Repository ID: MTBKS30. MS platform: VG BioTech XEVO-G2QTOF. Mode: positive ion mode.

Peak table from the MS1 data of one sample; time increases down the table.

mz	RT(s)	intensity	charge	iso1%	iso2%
156.064	110	1.6e2	-	-	-
415.220	110	4.6e2	-	-	-
415.195	110	2.9e2	-	-	-
278.123	110	2.5e2	-	-	-
84.079	110	2.4e2	-	-	-
417.212	110	2.1e2	-	-	-
130.083	110	2.1e2	-	-	-
171.068	110	1.2e2	-	-	-
153.056	111	2.7e2	-	-	-
613.167	111	1.7e2	-	-	-
280.139	111	1.6e2	-	-	-
206.104	112	5.1e2	-	-	-
308.268	112	4.1e2	-	-	-
146.062	112	2.8e2	-	-	-
145.053	112	1.7e2	-	-	-
216.090	112	1.7e2	-	-	-
84.043	112	1.4e2	-	-	-
167.155	112	1.4e2	-	-	-
179.083	112	1.3e2	-	-	-
188.130	112	2.3e2	-	-	-
98.060	112	1.9e2	-	-	-
212.092	113	2.7e2	-	-	-
116.069	113	2.6e2	-	-	-
84.081	113	2.4e2	-	-	-
143.034	115	4.2e2	-	-	-
171.065	115	6.2e2	-	-	-
143.031	115	4.2e2	-	-	-
152.055	115	4.0e2	-	-	-
182.985	115	3.2e2	-	-	-
82.066	115	1.5e2	-	-	-
97.026	115	1.5e2	-	-	-
171.991	115	1.3e2	-	-	-
115.037	115	1.2e2	-	-	-
139.036	116	2.0e2	-	-	-
279.672	116	1.6e2	-	-	-
131.069	116	1.4e2	-	-	-
138.053	117	2.1e2	-	-	-
202.950	117	1.3e2	-	-	-
178.086	117	3.8e2	-	-	-
299.070	117	3.2e2	-	-	-
